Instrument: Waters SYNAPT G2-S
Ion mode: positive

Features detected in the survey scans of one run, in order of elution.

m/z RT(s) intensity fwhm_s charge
493.219 611 4.4e2 3 -
397.137 611 6.8e2 5 -
440.198 611 4.5e2 3 -
669.346 611 4.5e2 9 -
516.236 611 4.4e2 19 -
290.100 612 4.5e2 4 -
356.111 612 7.0e2 19 -
462.206 613 4.6e2 2 -
501.192 613 8.6e2 6 -
485.223 613 6.8e2 3 -
572.226 613 5.9e2 7 -
984.262 613 4.3e2 11 -
610.172 613 6.9e2 21 -
268.296 614 5.9e2 8 -
313.136 614 4.8e2 11 -
634.444 614 4.3e2 2 -
611.178 614 7.0e2 3 -
554.279 614 4.4e2 3 -
297.141 614 5.4e2 3 -
718.338 614 5.3e2 4 -
433.157 615 7.5e2 6 -
409.175 615 6.4e2 14 -
560.243 615 5.7e2 6 -
696.355 615 8.3e2 5 1
252.121 615 4.4e2 3 -
338.139 615 4.3e2 20 -
242.281 615 8.1e2 11 -
285.330 616 4.9e2 10 -
493.227 616 6.1e2 4 -
908.255 616 6.0e2 2 -
268.298 616 6.0e2 4 -
485.205 616 5.0e2 6 -
163.074 617 5.9e2 3 -
652.319 617 4.8e2 8 -
506.269 617 4.7e2 4 -
206.991 617 6.8e2 2 -
320.112 617 6.6e2 7 -
533.239 617 5.0e2 26 -
202.177 617 4.8e2 13 -
515.206 617 4.8e2 10 -
401.258 617 5.5e2 5 -
415.168 619 4.4e2 14 -
395.185 619 9.0e2 2 -
486.185 619 6.0e2 5 -
361.138 620 4.7e2 4 -
514.346 620 4.4e2 2 -
669.349 620 6.3e2 6 -
258.106 620 4.6e2 6 -
513.346 621 5.7e2 6 -
433.163 621 4.6e2 4 -
557.224 621 4.6e2 10 -
556.237 621 5.4e2 8 -
836.219 621 4.6e2 3 -
254.119 621 4.5e2 9 -
577.249 622 5.6e2 3 -
324.152 622 5.0e2 6 -
501.186 622 4.9e2 4 -
363.156 623 4.6e2 6 -
612.173 623 4.6e2 7 -
559.241 623 8.2e2 3 -
1055.282 623 5.4e2 4 -
572.229 623 5.4e2 3 -
560.232 623 5.3e2 13 1
514.342 624 5.0e2 3 -
277.116 624 4.8e2 15 -
718.334 624 5.1e2 3 -
303.085 625 4.6e2 14 -
227.109 625 7.1e2 7 -
275.090 625 6.1e2 15 -
272.091 625 5.2e2 5 -
249.040 625 4.7e2 3 -
329.102 625 8.8e2 9 -
670.331 625 6.8e2 7 -
507.213 625 4.6e2 10 -
908.256 625 7.9e2 3 -
1054.282 625 5.7e2 3 -
110.070 626 6.0e2 4 -
588.202 626 5.4e2 13 -
195.119 626 5.1e2 2 -
652.322 626 4.5e2 4 -
489.183 626 6.2e2 17 -
480.214 626 5.8e2 12 -
564.261 626 5.1e2 21 -
368.178 626 4.9e2 3 -
557.214 626 4.6e2 13 -
432.178 626 6.3e2 2 -
752.225 626 6.0e2 3 -
270.142 626 5.2e2 17 -
643.264 626 5.1e2 7 -
462.203 627 6.1e2 5 -
156.960 627 6.1e2 4 -
328.116 627 4.6e2 11 -
489.197 627 7.3e2 4 -
599.293 627 7.2e2 5 -
258.275 627 6.8e2 8 -
554.285 627 5.8e2 13 -
615.203 628 4.9e2 4 -
760.218 628 8.1e2 3 -
166.085 628 4.8e2 11 -
433.157 628 7.0e2 6 -
180.100 628 6.7e2 3 -
374.336 628 5.4e2 6 -
241.269 628 5.2e2 9 -
697.357 628 4.9e2 5 -
453.182 628 4.7e2 9 -
625.325 628 4.5e2 4 -
447.172 629 4.9e2 1 -
621.279 629 4.7e2 5 -
416.151 629 8.3e2 6 -
980.251 629 4.7e2 6 -
523.235 629 4.5e2 3 -
909.242 630 7.4e2 22 -
696.350 630 7.2e2 2 -
1056.284 630 5.7e2 6 -
347.129 630 5.5e2 8 -
412.213 630 4.9e2 9 -
400.140 630 4.9e2 3 -
908.256 630 4.7e2 2 -
603.268 630 7.7e2 9 -
517.165 630 6.6e2 10 -
361.138 630 6.3e2 3 -
557.225 630 5.9e2 3 -
130.049 630 5.0e2 6 -
556.235 630 6.8e2 3 -
493.224 630 6.1e2 14 -
309.005 630 5.1e2 20 -
835.222 631 6.8e2 6 1
581.283 631 4.6e2 4 -
415.165 631 4.4e2 5 -
761.211 631 6.7e2 5 1
625.326 631 5.6e2 4 -
368.175 631 5.1e2 5 -
485.202 632 7.2e2 9 -
236.089 632 6.6e2 7 -
734.309 632 6.5e2 7 -
286.306 632 5.0e2 15 -
84.044 632 5.4e2 7 -
517.170 634 6.1e2 8 1
489.204 634 4.7e2 4 -
422.184 634 5.2e2 4 -
338.144 635 4.8e2 5 -
772.344 635 5.4e2 8 -
485.194 635 5.3e2 4 -
501.190 635 8.3e2 8 1
329.108 635 5.8e2 5 -
647.298 635 4.8e2 3 -
507.210 635 4.5e2 6 -
544.166 635 4.4e2 2 -
444.174 636 8.5e2 4 -
152.069 636 8.4e2 4 -
982.256 636 8.1e2 5 1
557.218 636 5.8e2 6 -
560.230 636 5.0e2 4 -
374.337 636 4.5e2 14 -
275.093 636 6.0e2 7 -
422.192 636 5.6e2 6 -
524.218 636 4.9e2 9 -
378.161 636 4.6e2 12 -
231.059 636 7.9e2 4 -
761.204 636 7.0e2 3 -
686.197 637 7.0e2 5 -
576.265 637 5.9e2 2 -
432.178 637 5.7e2 1 -
611.178 637 5.3e2 10 -
418.148 637 4.5e2 8 -
630.271 637 8.9e2 2 -
835.230 637 8.0e2 9 -
162.075 637 6.7e2 5 -
643.265 637 4.8e2 5 -
483.248 637 4.8e2 8 -
453.184 637 4.5e2 13 -
515.215 637 4.5e2 2 -
686.190 637 8.0e2 4 -
280.115 637 8.0e2 4 -
422.188 637 6.9e2 6 -
102.054 637 4.7e2 7 -
471.175 637 4.7e2 9 -
346.305 638 9.0e2 4 -
505.228 638 7.3e2 2 -
718.337 638 5.6e2 5 -
1054.282 638 5.0e2 15 -
445.172 638 4.7e2 5 -
240.229 638 6.7e2 2 -
368.177 638 6.0e2 10 -
480.216 638 5.6e2 3 -
261.075 638 4.6e2 5 -
329.108 638 4.5e2 1 -
536.158 638 5.7e2 1 -
230.245 638 4.6e2 20 -
364.137 638 7.2e2 3 -
648.281 638 5.0e2 2 -
363.159 638 4.4e2 5 -
268.297 639 5.5e2 16 -
462.204 639 5.1e2 6 -
361.138 639 4.5e2 8 -
252.119 639 4.5e2 3 -
759.220 639 8.8e2 2 -
982.268 639 6.8e2 4 -
352.210 639 4.6e2 29 -
233.044 639 4.6e2 5 -
